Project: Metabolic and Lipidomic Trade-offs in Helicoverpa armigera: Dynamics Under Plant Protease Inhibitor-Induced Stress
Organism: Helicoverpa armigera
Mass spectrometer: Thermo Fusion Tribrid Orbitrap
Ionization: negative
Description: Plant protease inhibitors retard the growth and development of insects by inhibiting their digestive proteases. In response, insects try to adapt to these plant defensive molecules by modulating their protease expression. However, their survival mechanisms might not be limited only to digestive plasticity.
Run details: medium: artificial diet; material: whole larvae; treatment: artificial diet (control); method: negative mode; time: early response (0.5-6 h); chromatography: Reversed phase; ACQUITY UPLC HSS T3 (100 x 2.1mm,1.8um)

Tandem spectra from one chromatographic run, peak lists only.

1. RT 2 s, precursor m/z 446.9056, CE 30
97.068 (5), 114.015 (6), 164.927 (7), 174.956 (100), 191.069 (6), 242.943 (9), 282.741 (6), 306.876 (5), 323.144 (6), 349.214 (6), 421.059 (6)

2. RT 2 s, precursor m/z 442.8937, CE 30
102.957 (100), 112.985 (15), 170.871 (22), 175.016 (16), 190.889 (17), 327.733 (15)

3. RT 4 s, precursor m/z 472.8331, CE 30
102.949 (16), 146.938 (100), 190.928 (55)

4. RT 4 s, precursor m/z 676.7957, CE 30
112.985 (6), 146.939 (28), 148.809 (6), 148.816 (12), 148.822 (15), 148.828 (20), 148.836 (27), 148.842 (15), 148.849 (11), 148.856 (9), 148.862 (5), 148.981 (5), 148.988 (5), 161.127 (5), 180.899 (13), 190.928 (100), 196.924 (5), 242.943 (6), 252.013 (5), 258.916 (19), 378.798 (5), 469.728 (6)

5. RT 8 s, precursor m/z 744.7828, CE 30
79.972 (13), 89.012 (14), 112.985 (15), 146.938 (22), 180.899 (23), 190.928 (100), 200.254 (14), 258.915 (20), 267.311 (14), 612.444 (17)

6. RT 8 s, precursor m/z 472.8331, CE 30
102.949 (12), 146.938 (100), 190.928 (55)

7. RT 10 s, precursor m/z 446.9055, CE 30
118.886 (3), 134.121 (4), 141.155 (4), 146.961 (6), 174.956 (100), 202.234 (4), 242.943 (8), 254.866 (4), 284.064 (3), 379.299 (4)

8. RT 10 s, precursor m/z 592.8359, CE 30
94.017 (9), 128.903 (10), 174.956 (100), 260.185 (11), 276.897 (23), 320.887 (18), 366.326 (12), 451.172 (11), 498.032 (9)

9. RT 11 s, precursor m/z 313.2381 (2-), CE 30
75.008 (19), 75.552 (7), 83.507 (8), 94.384 (8), 100.897 (8), 105.319 (8), 113.496 (8), 126.905 (87), 139.628 (8), 143.958 (9), 148.810 (12), 148.816 (18), 148.823 (25), 148.830 (41), 148.837 (29), 148.843 (25), 148.850 (15), 148.857 (12), 148.869 (9), 148.888 (7), 173.488 (27), 176.900 (13), 183.138 (10), 201.113 (25), 214.348 (8), 255.233 (27), 295.226 (10), 313.239 (100)

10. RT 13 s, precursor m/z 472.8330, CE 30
102.949 (11), 111.987 (6), 133.957 (5), 146.938 (100), 190.928 (64), 191.826 (5), 259.111 (5), 290.135 (5), 304.672 (6)

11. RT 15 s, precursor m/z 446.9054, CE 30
146.961 (4), 158.978 (4), 174.956 (100), 242.944 (9)

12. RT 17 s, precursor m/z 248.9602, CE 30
92.920 (7), 112.985 (100), 136.909 (8), 142.072 (5), 150.160 (5), 180.912 (5), 235.157 (4)

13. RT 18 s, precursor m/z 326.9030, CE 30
102.949 (72), 146.938 (100), 190.928 (7)

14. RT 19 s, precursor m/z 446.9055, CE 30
146.961 (5), 174.956 (100), 242.943 (10), 376.959 (3)

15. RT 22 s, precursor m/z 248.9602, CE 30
92.920 (5), 95.073 (5), 112.985 (100), 136.909 (7), 193.002 (5)

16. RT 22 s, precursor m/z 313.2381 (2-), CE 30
75.008 (14), 87.211 (8), 91.671 (7), 93.533 (10), 115.969 (10), 126.905 (64), 127.680 (9), 148.812 (13), 148.818 (19), 148.824 (22), 148.831 (52), 148.839 (20), 148.845 (23), 148.851 (15), 148.864 (10), 165.588 (9), 173.486 (29), 183.138 (12), 201.112 (12), 244.824 (8), 255.233 (19), 260.380 (10), 271.771 (9), 313.239 (100), 422.952 (11), 605.830 (9)

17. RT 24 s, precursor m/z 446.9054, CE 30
146.961 (4), 174.956 (100), 242.943 (7)

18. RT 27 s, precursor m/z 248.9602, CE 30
92.920 (6), 112.985 (100), 136.909 (4), 197.100 (3), 197.831 (4)

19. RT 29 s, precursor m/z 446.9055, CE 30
146.961 (4), 174.956 (100), 242.943 (9)

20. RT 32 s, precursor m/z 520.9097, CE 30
106.120 (17), 125.868 (17), 151.040 (100), 182.112 (15), 196.848 (14), 271.143 (17), 329.235 (16), 380.464 (20)

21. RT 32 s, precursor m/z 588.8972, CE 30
110.951 (78), 111.045 (96), 175.193 (100), 255.296 (90), 477.419 (93)

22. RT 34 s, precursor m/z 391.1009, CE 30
78.959 (8), 89.024 (9), 96.069 (7), 104.957 (7), 117.089 (7), 123.133 (7), 126.905 (100), 203.082 (56), 204.870 (7), 254.105 (7)

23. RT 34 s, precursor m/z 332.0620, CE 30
99.008 (5), 110.958 (12), 112.985 (19), 114.056 (4), 126.905 (100), 159.029 (7), 164.071 (4), 176.057 (8), 180.066 (5), 196.025 (4), 210.041 (5), 272.042 (13), 332.062 (9)

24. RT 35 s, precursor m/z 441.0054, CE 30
126.904 (100)

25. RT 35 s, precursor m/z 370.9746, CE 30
126.904 (100)

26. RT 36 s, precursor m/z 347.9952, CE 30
126.905 (100)

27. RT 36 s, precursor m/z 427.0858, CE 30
112.985 (100)

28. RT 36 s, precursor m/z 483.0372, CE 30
126.905 (100)

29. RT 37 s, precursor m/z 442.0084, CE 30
126.905 (100), 128.035 (21)

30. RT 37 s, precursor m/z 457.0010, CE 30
112.985 (5), 126.905 (100), 145.062 (7)
